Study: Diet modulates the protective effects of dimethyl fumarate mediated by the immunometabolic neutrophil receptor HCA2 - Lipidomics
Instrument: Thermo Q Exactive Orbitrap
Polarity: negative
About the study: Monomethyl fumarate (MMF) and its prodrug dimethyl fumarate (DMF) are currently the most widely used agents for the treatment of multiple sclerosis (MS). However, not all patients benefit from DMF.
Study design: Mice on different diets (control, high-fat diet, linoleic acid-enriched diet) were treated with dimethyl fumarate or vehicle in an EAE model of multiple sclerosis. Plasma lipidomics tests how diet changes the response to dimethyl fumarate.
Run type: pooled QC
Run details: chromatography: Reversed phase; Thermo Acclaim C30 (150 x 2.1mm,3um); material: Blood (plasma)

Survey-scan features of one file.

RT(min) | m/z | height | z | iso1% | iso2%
15.09 | 1025.596 | 3.1e5 | - | - | -
15.09 | 822.565 | 3.0e5 | 1 | 51 | -
15.09 | 863.686 | 2.9e5 | 1 | 61 | -
15.09 | 1822.285 | 2.8e5 | 1 | 102 | -
15.09 | 957.606 | 2.7e5 | 1 | 48 | 37
15.09 | 913.668 | 2.5e5 | 1 | 54 | -
15.09 | 823.631 | 2.2e5 | - | - | -
15.09 | 1093.582 | 1.9e5 | 1 | 52 | 40
15.09 | 822.636 | 1.9e5 | - | - | -
15.09 | 1117.629 | 1.9e5 | 1 | 49 | -
15.09 | 981.654 | 1.8e5 | - | - | -
15.09 | 1890.271 | 1.7e5 | 1 | 143 | 83
15.09 | 1049.641 | 1.5e5 | 1 | 55 | -
15.09 | 1958.260 | 1.5e5 | 1 | 117 | -
15.09 | 891.620 | 1.3e5 | - | - | -
15.09 | 1027.596 | 1.1e5 | - | - | -
15.09 | 1065.607 | 1.1e5 | - | - | -
15.09 | 961.620 | 1.0e5 | - | - | -
15.09 | 1593.267 | 1.0e5 | - | - | -
15.09 | 2026.243 | 9.6e4 | 1 | 170 | -
15.09 | 1188.586 | 8.9e4 | - | - | -
15.09 | 1229.555 | 8.5e4 | 1 | 84 | -
15.09 | 2042.238 | 7.6e4 | - | - | -
15.09 | 1097.594 | 7.4e4 | - | - | -
15.15 | 916.568 | 5.9e5 | 1 | 48 | -
15.15 | 984.556 | 3.6e5 | 1 | 69 | 19
15.15 | 1307.572 | 3.3e5 | 1 | 54 | 26
15.15 | 1052.544 | 2.5e5 | 1 | 64 | -
15.15 | 1375.560 | 2.0e5 | 1 | 57 | -
15.15 | 1120.530 | 1.5e5 | - | - | -
15.15 | 1161.571 | 1.5e5 | - | - | -
15.15 | 1185.616 | 1.3e5 | 1 | 50 | -
15.15 | 726.628 | 1.2e5 | - | - | -
15.15 | 1253.603 | 9.0e4 | - | - | -
15.15 | 1321.590 | 8.9e4 | - | - | -
15.15 | 2094.232 | 8.8e4 | - | - | -
15.15 | 1297.544 | 8.8e4 | 1 | 63 | -
15.15 | 1256.575 | 7.4e4 | - | - | -
15.15 | 1511.537 | 6.8e4 | - | - | -
15.15 | 1392.550 | 4.9e4 | - | - | -
15.20 | 898.701 | 6.2e5 | 1 | 53 | -
15.20 | 868.690 | 5.1e5 | 1 | 56 | -
15.20 | 680.577 | 3.9e5 | 1 | 56 | 31
15.20 | 1641.336 | 3.7e5 | 1 | 108 | 69
15.20 | 883.693 | 2.9e5 | 1 | 74 | -
15.20 | 680.621 | 2.9e5 | 1 | 52 | -
15.20 | 912.633 | 2.7e5 | 1 | 41 | 28
15.20 | 1709.323 | 2.5e5 | 1 | 104 | 48
15.20 | 1777.308 | 2.1e5 | 1 | 139 | -
15.20 | 1845.298 | 2.0e5 | 1 | 76 | -
15.20 | 908.596 | 1.7e5 | - | - | -
15.20 | 976.584 | 1.7e5 | - | - | -
15.20 | 1113.565 | 1.6e5 | - | - | -
15.20 | 804.577 | 1.6e5 | - | - | -
15.20 | 896.683 | 1.5e5 | 1 | 48 | -
15.20 | 931.703 | 1.3e5 | 1 | 62 | -
15.20 | 1443.549 | 1.3e5 | 1 | 52 | -
15.20 | 1045.578 | 1.2e5 | - | - | -
15.20 | 1913.286 | 1.1e5 | 1 | 122 | -
15.20 | 1981.272 | 1.0e5 | 1 | 91 | -
15.20 | 806.504 | 8.8e4 | - | - | -
15.20 | 978.591 | 8.4e4 | - | - | -
15.20 | 1736.344 | 7.9e4 | - | - | -
15.20 | 852.614 | 5.9e4 | - | - | -
15.24 | 936.675 | 4.4e5 | 1 | 58 | 15
15.24 | 936.613 | 3.8e5 | 1 | 58 | 76
15.24 | 707.596 | 3.2e5 | 1 | 39 | -
15.24 | 972.571 | 3.0e5 | 1 | 61 | -
15.24 | 1058.639 | 2.6e5 | 1 | 71 | -
15.24 | 772.589 | 2.4e5 | 1 | 43 | -
15.24 | 970.570 | 2.3e5 | - | - | -
15.24 | 854.605 | 1.8e5 | 1 | 45 | -
15.24 | 654.606 | 1.6e5 | - | - | -
15.24 | 1004.663 | 1.4e5 | - | - | -
15.24 | 980.621 | 1.4e5 | - | - | -
15.24 | 784.623 | 1.3e5 | - | - | -
15.24 | 997.619 | 1.3e5 | - | - | -
15.24 | 1667.351 | 1.1e5 | 1 | 100 | -
15.24 | 1126.626 | 9.7e4 | - | - | -
15.24 | 892.648 | 9.5e4 | - | - | -
15.24 | 1194.615 | 8.1e4 | - | - | -
15.24 | 1112.561 | 7.1e4 | - | - | -
15.24 | 1457.563 | 5.6e4 | - | - | -
15.28 | 1239.833 | 2.7e5 | 1 | 79 | 31
15.28 | 1064.603 | 1.6e5 | - | - | -
15.28 | 1132.589 | 1.1e5 | 1 | 69 | -
15.28 | 1194.832 | 8.9e4 | - | - | -
15.28 | 888.614 | 8.5e4 | - | - | -
15.28 | 1200.576 | 7.9e4 | - | - | -
15.28 | 1048.607 | 7.3e4 | - | - | -
15.28 | 1268.563 | 7.2e4 | - | - | -
15.28 | 743.611 | 6.2e4 | - | - | -
15.28 | 735.504 | 5.2e4 | - | - | -
15.32 | 994.730 | 1.8e5 | 1 | 84 | -
15.36 | 776.563 | 2.2e5 | 1 | 56 | -
15.36 | 824.666 | 7.5e4 | - | - | -
15.36 | 537.902 | 3.5e4 | - | - | -
15.38 | 804.595 | 6.8e5 | 1 | 54 | -
15.38 | 824.582 | 6.8e5 | 1 | 48 | -
15.38 | 1496.923 | 3.4e5 | 1 | 82 | -
15.38 | 1484.922 | 2.6e5 | 1 | 69 | 30
15.38 | 960.557 | 2.5e5 | 1 | 58 | -
15.38 | 1028.545 | 2.0e5 | 1 | 64 | -
15.38 | 872.583 | 1.6e5 | 1 | 57 | -
15.38 | 1096.533 | 1.4e5 | - | - | -
15.38 | 1164.520 | 1.1e5 | 1 | 56 | -
15.38 | 794.609 | 9.0e4 | - | - | -
15.38 | 940.570 | 7.7e4 | - | - | -
15.38 | 927.578 | 5.4e4 | - | - | -
15.38 | 898.585 | 5.0e4 | - | - | -
15.43 | 964.634 | 6.6e5 | 1 | 49 | 18
15.43 | 750.547 | 5.2e5 | 1 | 51 | -
15.43 | 968.715 | 4.5e5 | 1 | 67 | -
15.43 | 664.591 | 4.0e5 | 1 | 45 | -
15.43 | 1076.838 | 3.8e5 | 1 | 72 | 30
15.43 | 872.689 | 3.7e5 | - | - | -
15.43 | 892.569 | 3.7e5 | 1 | 47 | -
15.43 | 618.585 | 3.4e5 | 1 | 42 | -
15.43 | 842.675 | 2.6e5 | 1 | 60 | -
15.43 | 910.599 | 2.4e5 | 1 | 52 | 82
15.43 | 944.558 | 2.2e5 | 1 | 40 | 109
15.43 | 942.638 | 1.8e5 | - | - | -
15.43 | 1032.621 | 1.8e5 | 1 | 53 | -
15.43 | 978.647 | 1.6e5 | 1 | 41 | -
15.43 | 765.606 | 1.3e5 | 1 | 64 | -
15.43 | 1036.703 | 1.3e5 | - | - | -
15.43 | 886.617 | 1.1e5 | - | - | -
15.43 | 620.600 | 1.1e5 | 1 | 40 | -
15.43 | 654.562 | 1.0e5 | - | - | -
15.43 | 1100.609 | 9.2e4 | - | - | -
15.43 | 905.685 | 7.7e4 | - | - | -
15.43 | 1232.506 | 7.5e4 | - | - | -
15.43 | 1046.633 | 7.1e4 | 1 | 78 | -
15.43 | 1114.625 | 5.4e4 | - | - | -
15.43 | 802.487 | 4.4e4 | - | - | -
15.48 | 814.681 | 6.1e5 | 1 | 53 | 12
15.48 | 910.658 | 5.5e5 | 1 | 64 | -
15.48 | 866.631 | 3.3e5 | 1 | 48 | -
15.48 | 850.654 | 1.6e5 | 1 | 55 | -
15.48 | 890.631 | 1.4e5 | 1 | 56 | -
15.48 | 1003.609 | 6.2e4 | 1 | 54 | -
15.48 | 882.582 | 5.9e4 | - | - | -
15.48 | 950.569 | 5.8e4 | - | - | -
15.48 | 1280.622 | 5.3e4 | - | - | -
15.48 | 1465.972 | 5.1e4 | - | - | -
15.48 | 880.691 | 5.1e4 | - | - | -
15.48 | 934.618 | 5.1e4 | - | - | -
15.48 | 1807.339 | 5.0e4 | - | - | -
15.48 | 1207.573 | 4.2e4 | - | - | -
15.48 | 1943.305 | 3.9e4 | - | - | -
15.53 | 1197.616 | 4.2e5 | - | - | -
15.53 | 1130.632 | 3.3e5 | 1 | 74 | -
15.53 | 1265.603 | 2.9e5 | 1 | 61 | 46
15.53 | 894.663 | 2.1e5 | 1 | 55 | -
15.53 | 814.600 | 1.6e5 | 1 | 58 | -
15.53 | 1255.573 | 7.3e4 | - | - | -
15.53 | 1323.560 | 7.2e4 | - | - | -
15.53 | 1139.584 | 5.9e4 | - | - | -
15.53 | 1391.549 | 5.5e4 | - | - | -
15.53 | 1275.559 | 4.4e4 | - | - | -
15.53 | 1259.586 | 3.9e4 | - | - | -
15.53 | 1079.632 | 3.5e4 | - | - | -
15.53 | 1002.607 | 3.5e4 | - | - | -
15.57 | 1063.653 | 3.1e5 | 1 | 39 | -
15.57 | 1333.590 | 2.6e5 | 1 | 55 | 32
15.57 | 1401.579 | 2.0e5 | 1 | 54 | 44
15.57 | 1199.627 | 1.7e5 | 1 | 44 | -
15.57 | 1469.566 | 1.3e5 | 1 | 65 | 49
15.57 | 1119.598 | 1.1e5 | - | - | -
15.57 | 1161.740 | 1.1e5 | 1 | 64 | -
15.57 | 1537.554 | 8.9e4 | 1 | 72 | 59
15.57 | 1347.609 | 7.2e4 | 1 | 68 | 48
15.57 | 666.604 | 7.1e4 | - | - | -
15.57 | 1483.585 | 6.4e4 | 1 | 53 | -
15.57 | 1146.614 | 5.6e4 | 1 | 71 | -
15.57 | 1459.537 | 5.1e4 | - | - | -
15.57 | 1527.523 | 5.1e4 | 1 | 70 | 72
15.57 | 1282.586 | 4.4e4 | - | - | -
15.57 | 1123.613 | 4.2e4 | - | - | -
15.60 | 1605.540 | 6.3e4 | 1 | 77 | -
15.60 | 1393.553 | 5.1e4 | - | - | -
15.60 | 1325.564 | 5.0e4 | - | - | -
15.60 | 1551.569 | 5.0e4 | 1 | 67 | -
15.60 | 1214.600 | 4.6e4 | 1 | 88 | -
15.60 | 1213.644 | 3.9e4 | - | - | -
15.60 | 900.600 | 3.6e4 | - | - | -
15.63 | 1673.530 | 4.3e4 | - | - | -
15.63 | 938.650 | 4.2e4 | - | - | -
15.63 | 1281.629 | 3.5e4 | - | - | -
15.65 | 527.415 | 1.5e5 | 1 | 44 | -
15.65 | 1383.875 | 1.2e5 | 1 | 61 | 34
15.65 | 640.592 | 1.1e5 | 1 | 44 | -
15.65 | 804.578 | 1.1e5 | 1 | 46 | -
15.65 | 792.595 | 1.1e5 | 1 | 45 | -
15.65 | 594.586 | 7.6e4 | 1 | 54 | -
15.65 | 1415.596 | 6.3e4 | - | - | -
15.65 | 1632.896 | 6.1e4 | 1 | 109 | -
15.65 | 1187.753 | 5.7e4 | 1 | 69 | -
15.65 | 957.743 | 4.2e4 | - | - | -
15.65 | 944.675 | 4.1e4 | - | - | -
15.65 | 663.350 | 3.7e4 | - | - | -
15.65 | 1700.889 | 3.7e4 | - | - | -
15.65 | 1619.557 | 3.6e4 | - | - | -
15.68 | 1564.912 | 1.7e5 | 1 | 67 | 39
15.68 | 1279.620 | 6.6e4 | - | - | -
15.68 | 842.630 | 6.1e4 | - | - | -
15.68 | 1451.863 | 4.2e4 | 1 | 127 | -
15.72 | 700.605 | 7.4e5 | - | - | -
15.72 | 806.611 | 6.7e5 | 1 | 52 | -
15.72 | 864.616 | 1.9e5 | 1 | 59 | -
15.72 | 778.621 | 1.4e5 | 1 | 46 | -
15.72 | 703.607 | 1.2e5 | - | - | -
15.72 | 828.531 | 7.2e4 | 1 | 59 | 49
15.72 | 512.801 | 6.8e4 | - | - | -
15.72 | 826.532 | 6.8e4 | - | - | -
15.72 | 1010.574 | 6.1e4 | - | - | -
15.72 | 958.811 | 4.6e4 | - | - | -
15.72 | 1004.730 | 4.5e4 | - | - | -
15.72 | 794.571 | 4.4e4 | 1 | 46 | -
15.72 | 932.604 | 3.9e4 | - | - | -
15.72 | 724.650 | 3.5e4 | - | - | -
15.74 | 886.658 | 6.4e5 | 1 | 52 | 15
15.74 | 833.679 | 5.2e5 | 1 | 55 | 14
15.74 | 727.624 | 3.7e5 | 1 | 48 | -
15.74 | 939.684 | 2.6e5 | 1 | 60 | 23
15.74 | 752.563 | 2.6e5 | 1 | 43 | 14
15.74 | 1036.757 | 2.2e5 | 1 | 52 | -
15.74 | 1007.672 | 1.6e5 | 1 | 60 | 18
15.74 | 874.599 | 1.5e5 | 1 | 56 | 22
15.74 | 637.592 | 1.5e5 | - | - | -
15.74 | 970.731 | 1.4e5 | 1 | 65 | -
15.74 | 726.548 | 1.3e5 | 1 | 38 | -
15.74 | 1075.659 | 1.3e5 | 1 | 63 | -
15.74 | 954.647 | 1.2e5 | 1 | 59 | -
15.74 | 1143.646 | 1.2e5 | 1 | 52 | -
15.74 | 990.751 | 1.0e5 | 1 | 55 | -
15.74 | 901.667 | 1.0e5 | 1 | 57 | -
15.74 | 1211.634 | 9.3e4 | 1 | 59 | -
15.74 | 591.586 | 8.4e4 | 1 | 42 | -
15.74 | 773.657 | 8.1e4 | 1 | 52 | -
15.74 | 1039.725 | 7.8e4 | 1 | 50 | -
15.74 | 1022.635 | 7.8e4 | 1 | 53 | -
15.74 | 969.655 | 7.6e4 | 1 | 54 | -
15.74 | 944.717 | 7.5e4 | - | - | -
15.74 | 942.586 | 7.5e4 | 1 | 59 | -
15.74 | 1038.717 | 5.6e4 | - | - | -
15.74 | 1090.624 | 5.6e4 | 1 | 60 | -
15.74 | 986.576 | 5.5e4 | 1 | 47 | -
15.74 | 654.583 | 5.4e4 | - | - | -
15.74 | 1037.643 | 5.3e4 | - | - | -
15.74 | 627.562 | 4.5e4 | - | - | -
15.74 | 874.867 | 4.0e4 | - | - | -
15.74 | 1158.609 | 3.9e4 | 1 | 66 | -
15.74 | 754.661 | 3.5e4 | - | - | -
15.79 | 854.677 | 6.9e5 | 1 | 57 | -
15.79 | 782.611 | 5.5e5 | 1 | 43 | 15
15.79 | 678.608 | 3.8e5 | 1 | 45 | 11
15.79 | 808.671 | 3.2e5 | 1 | 57 | -
15.79 | 632.602 | 2.6e5 | 1 | 50 | -
15.79 | 695.598 | 1.2e5 | 1 | 43 | -
15.79 | 668.579 | 1.2e5 | 1 | 56 | 39
15.79 | 811.672 | 1.2e5 | - | - | -
15.79 | 850.599 | 1.1e5 | 1 | 54 | -
15.79 | 922.661 | 1.1e5 | 1 | 47 | -
15.79 | 1104.744 | 8.8e4 | 1 | 56 | -
15.79 | 892.648 | 8.4e4 | 1 | 58 | -
15.79 | 692.623 | 7.8e4 | 1 | 39 | -
15.79 | 918.587 | 6.0e4 | 1 | 56 | -
15.79 | 646.617 | 5.5e4 | 1 | 46 | -
15.79 | 924.676 | 5.0e4 | - | - | -
15.79 | 1054.563 | 4.2e4 | - | - | -
15.79 | 1105.628 | 3.8e4 | - | - | -
15.82 | 812.666 | 2.9e5 | 1 | 51 | -
15.82 | 856.626 | 1.4e5 | 1 | 59 | 22
15.82 | 744.595 | 6.9e4 | 1 | 57 | -
15.82 | 918.665 | 5.7e4 | - | - | -
15.82 | 885.713 | 5.7e4 | - | - | -
15.82 | 728.862 | 3.4e4 | - | - | -
15.86 | 875.659 | 5.2e4 | - | - | -
15.86 | 860.851 | 4.8e4 | - | - | -
15.86 | 952.592 | 4.2e4 | - | - | -
15.86 | 662.613 | 4.0e4 | - | - | -
15.86 | 928.839 | 4.0e4 | - | - | -
15.89 | 701.608 | 5.7e5 | 1 | 47 | -
15.89 | 816.616 | 4.0e5 | 1 | 47 | -
15.89 | 752.605 | 2.2e5 | 1 | 42 | -
15.89 | 800.518 | 1.1e5 | 1 | 54 | 96
15.89 | 884.603 | 7.6e4 | 1 | 50 | -
15.89 | 698.633 | 5.4e4 | - | - | -
15.89 | 1146.550 | 3.7e4 | - | - | -
15.92 | 932.795 | 1.0e5 | 1 | 55 | -
15.92 | 790.601 | 9.9e4 | 1 | 44 | -
15.92 | 766.556 | 7.3e4 | - | - | -
15.92 | 768.555 | 5.7e4 | - | - | -
15.92 | 728.645 | 5.0e4 | - | - | -
15.92 | 938.690 | 3.9e4 | - | - | -
15.96 | 877.704 | 5.5e5 | 1 | 49 | 15
15.96 | 842.676 | 4.7e5 | - | - | -
15.96 | 958.685 | 2.9e5 | 1 | 61 | 16
15.96 | 880.668 | 2.4e5 | 1 | 51 | 45
15.96 | 780.594 | 2.4e5 | 1 | 54 | -
15.96 | 796.669 | 2.4e5 | - | - | -
15.96 | 830.674 | 1.9e5 | - | - | -
15.96 | 946.693 | 1.4e5 | 1 | 46 | 27
15.96 | 784.670 | 1.3e5 | - | - | -
15.96 | 794.608 | 1.2e5 | 1 | 51 | -
15.96 | 945.691 | 1.1e5 | - | - | -
15.96 | 1026.673 | 9.7e4 | - | - | -
15.96 | 1221.824 | 8.9e4 | 1 | 63 | -
15.96 | 907.687 | 6.9e4 | - | - | -
15.96 | 817.680 | 6.9e4 | - | - | -
15.96 | 658.397 | 6.0e4 | - | - | -
15.96 | 1013.681 | 5.8e4 | 1 | 60 | -
15.96 | 1661.530 | 5.6e4 | 1 | 91 | -
15.96 | 1583.509 | 5.6e4 | - | - | -
15.96 | 500.786 | 5.2e4 | - | - | -
15.96 | 514.802 | 4.9e4 | - | - | -
15.96 | 1393.564 | 4.3e4 | 1 | 73 | -
15.96 | 1081.668 | 4.2e4 | - | - | -
15.96 | 1467.524 | 4.2e4 | - | - | -
15.96 | 1162.650 | 3.6e4 | - | - | -
16.01 | 1253.602 | 5.9e5 | 1 | 60 | 21
16.01 | 1321.590 | 4.3e5 | 1 | 67 | 24
16.01 | 1389.578 | 3.5e5 | 1 | 64 | 21
16.01 | 652.591 | 3.0e5 | 1 | 41 | -
16.01 | 868.691 | 2.5e5 | 1 | 44 | 13
16.01 | 903.638 | 2.4e5 | 1 | 49 | 44
16.01 | 1457.566 | 2.4e5 | 1 | 60 | -
16.01 | 1107.600 | 2.3e5 | 1 | 58 | 43
16.01 | 1646.355 | 2.0e5 | 1 | 100 | 47
16.01 | 1199.632 | 2.0e5 | 1 | 48 | -
16.01 | 606.585 | 1.9e5 | 1 | 42 | -
16.01 | 995.668 | 1.8e5 | 1 | 54 | -
16.01 | 1063.656 | 1.8e5 | 1 | 57 | -
16.01 | 1131.644 | 1.7e5 | 1 | 56 | 15
16.01 | 1714.341 | 1.7e5 | 1 | 111 | 66
16.01 | 1525.553 | 1.7e5 | 1 | 57 | 28
16.01 | 1782.328 | 1.6e5 | 1 | 100 | 63
16.01 | 1850.315 | 1.6e5 | 1 | 113 | 56
16.01 | 1267.619 | 1.5e5 | 1 | 70 | -
16.01 | 836.654 | 1.5e5 | 1 | 79 | 36
16.01 | 862.670 | 1.4e5 | 1 | 57 | -
16.01 | 928.684 | 1.3e5 | 1 | 32 | -
16.01 | 1918.299 | 1.2e5 | 1 | 108 | 78
16.01 | 1335.607 | 1.2e5 | 1 | 72 | -
16.01 | 991.610 | 1.2e5 | 1 | 47 | -
16.01 | 998.644 | 1.2e5 | 1 | 52 | -
16.01 | 1986.288 | 1.2e5 | 1 | 101 | 67
16.01 | 1066.628 | 1.2e5 | 1 | 73 | -
16.01 | 1202.604 | 1.1e5 | 1 | 66 | -
16.01 | 1134.617 | 1.1e5 | 1 | 53 | 22
16.01 | 1471.583 | 1.0e5 | - | - | -
16.01 | 1127.586 | 1.0e5 | 1 | 55 | -
16.01 | 930.656 | 1.0e5 | 1 | 55 | -
16.01 | 1059.597 | 1.0e5 | 1 | 66 | -
16.01 | 822.686 | 8.8e4 | 1 | 51 | -
16.01 | 2122.261 | 8.3e4 | 1 | 132 | 72
16.01 | 1263.557 | 7.6e4 | 1 | 62 | -
16.01 | 1338.579 | 7.6e4 | 1 | 75 | -
16.01 | 642.562 | 7.1e4 | - | - | -
16.01 | 975.638 | 7.0e4 | 1 | 36 | -
16.01 | 846.596 | 6.5e4 | - | - | -
16.01 | 1043.624 | 6.5e4 | - | - | -
16.01 | 1406.567 | 6.4e4 | 1 | 64 | -
16.01 | 2190.244 | 5.8e4 | 1 | 110 | 90
16.01 | 1179.600 | 5.7e4 | - | - | -
16.01 | 1399.533 | 5.4e4 | - | - | -
16.01 | 776.563 | 5.4e4 | - | - | -
16.01 | 2258.235 | 5.3e4 | 1 | 97 | -
16.01 | 1126.585 | 4.9e4 | - | - | -
16.01 | 994.732 | 4.8e4 | - | - | -
16.01 | 1005.624 | 4.8e4 | - | - | -
16.01 | 1461.554 | 4.0e4 | - | - | -
16.01 | 853.643 | 3.9e4 | - | - | -
16.01 | 2112.231 | 3.9e4 | 1 | 91 | -
16.01 | 1189.601 | 3.9e4 | - | - | -
16.01 | 997.627 | 3.7e4 | - | - | -
16.01 | 509.495 | 3.6e4 | - | - | -
16.01 | 1277.573 | 3.6e4 | - | - | -
16.05 | 1039.613 | 2.3e5 | 1 | 50 | 40
16.05 | 830.608 | 2.3e5 | - | - | -
16.05 | 971.625 | 2.0e5 | 1 | 65 | 51
16.05 | 866.631 | 1.9e5 | 1 | 60 | -
16.05 | 1175.587 | 1.8e5 | 1 | 55 | 52
16.05 | 1243.574 | 1.5e5 | 1 | 61 | 49
16.05 | 728.562 | 1.4e5 | - | - | -
16.05 | 896.678 | 1.3e5 | 1 | 63 | -
16.05 | 694.637 | 1.1e5 | 1 | 48 | -
16.05 | 1403.594 | 1.1e5 | 1 | 77 | -
16.05 | 744.559 | 1.1e5 | 1 | 42 | -
16.05 | 1379.549 | 1.0e5 | 1 | 68 | 53
16.05 | 1447.536 | 9.2e4 | 1 | 78 | 55
16.05 | 2054.271 | 9.1e4 | 1 | 133 | 98
16.05 | 1270.590 | 8.6e4 | 1 | 69 | -
16.05 | 1539.570 | 8.6e4 | 1 | 64 | -
16.05 | 1195.571 | 7.8e4 | 1 | 65 | -
16.05 | 1515.526 | 7.4e4 | 1 | 59 | 59
16.05 | 936.676 | 5.6e4 | - | - | -
16.05 | 1331.547 | 5.5e4 | 1 | 53 | -
16.05 | 1111.609 | 4.9e4 | - | - | -
